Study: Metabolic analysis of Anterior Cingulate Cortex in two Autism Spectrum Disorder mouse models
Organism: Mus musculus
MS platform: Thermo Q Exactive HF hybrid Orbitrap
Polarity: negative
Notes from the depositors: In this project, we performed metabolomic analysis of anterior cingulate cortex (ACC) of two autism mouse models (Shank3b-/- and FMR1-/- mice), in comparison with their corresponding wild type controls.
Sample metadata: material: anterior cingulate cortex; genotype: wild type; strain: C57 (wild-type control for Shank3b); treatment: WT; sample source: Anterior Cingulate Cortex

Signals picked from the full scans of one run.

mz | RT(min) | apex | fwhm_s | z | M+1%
744.5573 | 16.19 | 4.7e5 | 15 | 1 | 52
883.5366 | 16.19 | 2.1e5 | 18 | 1 | 58
697.4227 | 16.19 | 2.0e5 | 26 | - | -
911.5620 | 16.19 | 1.6e5 | 82 | - | -
732.4962 | 16.19 | 1.5e5 | 14 | 1 | 44
818.1570 | 16.19 | 1.3e5 | 11 | 2 | 96
604.4319 | 16.19 | 1.1e5 | 42 | - | -
874.4718 | 16.19 | 1.0e5 | 5 | - | -
750.5470 | 16.21 | 7.8e5 | 8 | 1 | 48
699.3663 | 16.21 | 4.5e5 | 97 | - | -
932.5877 | 16.21 | 3.0e5 | 19 | 1 | 45
911.6167 | 16.21 | 2.7e5 | 52 | - | -
891.5281 | 16.21 | 2.4e5 | 19 | 1 | 51
916.5945 | 16.21 | 1.8e5 | 15 | - | -
822.6149 | 16.21 | 1.3e5 | 27 | - | -
363.3277 | 16.21 | 1.3e5 | 8 | - | -
819.0012 | 16.21 | 1.2e5 | 11 | 1 | 53
900.5986 | 16.22 | 2.1e5 | 17 | - | -
983.5488 | 16.22 | 1.9e5 | 23 | - | -
788.5479 | 16.22 | 1.5e5 | 25 | - | -
771.4831 | 16.22 | 1.2e5 | 17 | 1 | 53
913.6187 | 16.22 | 1.1e5 | 39 | - | -
778.5796 | 16.24 | 3.8e5 | 13 | 1 | 50
181.0351 | 16.24 | 2.7e5 | 60 | - | -
795.5525 | 16.24 | 2.7e5 | 15 | - | -
713.3801 | 16.24 | 1.4e5 | 67 | - | -
431.2192 | 16.24 | 1.1e5 | 32 | - | -
167.0194 | 16.25 | 1.8e5 | 101 | - | -
755.4868 | 16.25 | 1.7e5 | 19 | 1 | 45
824.6636 | 16.25 | 1.2e5 | 9 | 1 | 71
801.9458 | 16.25 | 1.2e5 | 16 | 1 | 57
325.3120 | 16.27 | 1.7e5 | 10 | - | -
621.4427 | 16.27 | 1.5e5 | 68 | - | -
838.5385 | 16.27 | 1.0e5 | 4 | - | -
773.6180 | 16.28 | 1.4e5 | 40 | - | -
183.0303 | 16.30 | 1.2e5 | 53 | - | -
862.6184 | 16.31 | 1.4e5 | 24 | - | -
115.8997 | 16.31 | 1.4e5 | 14 | - | -
884.6049 | 16.33 | 5.0e5 | 12 | 1 | 52
259.9999 | 16.33 | 1.4e5 | 107 | - | -
700.5314 | 16.34 | 1.1e6 | 8 | 1 | 39
989.5404 | 16.34 | 2.3e5 | 80 | - | -
846.6242 | 16.36 | 7.7e5 | 24 | 1 | 51
738.5104 | 16.36 | 7.2e5 | 7 | 1 | 38
487.1691 | 16.36 | 4.7e5 | 96 | - | -
700.3676 | 16.36 | 2.8e5 | 85 | - | -
351.3276 | 16.36 | 1.9e5 | 7 | - | -
854.5972 | 16.36 | 1.4e5 | 24 | - | -
788.5222 | 16.38 | 6.5e5 | 7 | 1 | 48
115.9235 | 16.38 | 1.7e5 | 3 | - | -
701.4200 | 16.38 | 1.2e5 | 74 | - | -
622.5433 | 16.39 | 7.7e5 | 7 | 1 | 39
562.5217 | 16.41 | 4.8e5 | 7 | 1 | 36
728.5623 | 16.42 | 3.1e5 | 10 | 1 | 46
826.6804 | 16.42 | 3.0e5 | 12 | 1 | 53
1091.9892 | 16.42 | 2.1e5 | 19 | - | -
886.7010 | 16.42 | 1.5e5 | 13 | 1 | 58
888.6265 | 16.42 | 1.1e5 | 22 | 1 | 62
1090.4826 | 16.44 | 1.7e5 | 20 | - | -
991.5410 | 16.44 | 1.3e5 | 86 | 1 | 55
108.9967 | 16.45 | 4.9e5 | 97 | - | -
776.5623 | 16.46 | 5.3e5 | 10 | 1 | 49
649.5546 | 16.46 | 4.1e5 | 7 | 1 | 46
865.5060 | 16.48 | 8.9e5 | 12 | 1 | 55
768.5587 | 16.48 | 1.8e5 | 8 | 1 | 55
990.5420 | 16.48 | 1.8e5 | 85 | - | -
115.9248 | 16.50 | 1.6e5 | 41 | - | -
115.9440 | 16.50 | 1.1e5 | 12 | - | -
845.6135 | 16.51 | 1.1e6 | 17 | - | -
860.6050 | 16.51 | 3.5e5 | 14 | 1 | 57
1089.9818 | 16.51 | 1.2e5 | 21 | - | -
880.5738 | 16.53 | 2.5e5 | 10 | 1 | 56
839.5662 | 16.54 | 1.1e5 | 23 | - | -
339.3276 | 16.56 | 7.2e5 | 10 | 1 | 25
1092.4906 | 16.56 | 1.2e5 | 25 | - | -
834.5316 | 16.57 | 6.7e5 | 21 | 1 | 52
1090.9853 | 16.57 | 2.5e5 | 18 | 2 | 97
841.5046 | 16.57 | 2.1e5 | 13 | 1 | 56
702.5461 | 16.57 | 1.1e5 | 9 | 1 | 48
916.4740 | 16.58 | 4.4e5 | 25 | 2 | 97
885.5532 | 16.58 | 2.0e5 | 18 | - | -
838.5636 | 16.58 | 1.8e5 | 24 | - | -
764.5235 | 16.60 | 5.3e5 | 6 | 1 | 49
163.8409 | 16.60 | 3.0e5 | 22 | - | -
894.6270 | 16.60 | 1.1e5 | 11 | 1 | 61
788.5485 | 16.62 | 3.9e5 | 20 | 1 | 45
886.5557 | 16.62 | 1.2e5 | 16 | - | -
165.8379 | 16.64 | 2.8e5 | 21 | - | -
163.0049 | 16.64 | 1.1e5 | 80 | - | -
726.5471 | 16.65 | 6.7e5 | 11 | 1 | 45
675.5704 | 16.68 | 1.4e5 | 7 | 1 | 50
365.3433 | 16.69 | 4.8e5 | 13 | 1 | 27
832.5734 | 16.70 | 1.4e5 | 18 | 1 | 48
790.5636 | 16.73 | 3.4e5 | 10 | 1 | 47
917.9794 | 16.73 | 1.2e5 | 27 | - | -
890.5948 | 16.76 | 1.8e5 | 10 | - | -
840.5787 | 16.79 | 5.0e5 | 9 | 1 | 49
262.0317 | 16.80 | 1.4e5 | 4 | - | -
261.9661 | 16.86 | 1.1e5 | 5 | - | -
236.0401 | 16.89 | 1.1e5 | 5 | - | -
262.1195 | 16.91 | 1.2e5 | 3 | - | -
217.9753 | 16.91 | 1.9e5 | 6 | - | -
261.9590 | 16.92 | 1.2e5 | 8 | - | -
218.0905 | 16.92 | 1.9e5 | 7 | - | -
219.0874 | 16.92 | 1.7e5 | 7 | - | -
218.0217 | 16.92 | 1.5e5 | 7 | - | -
263.0288 | 16.95 | 2.7e5 | 5 | - | -
219.0233 | 16.95 | 1.8e5 | 5 | - | -
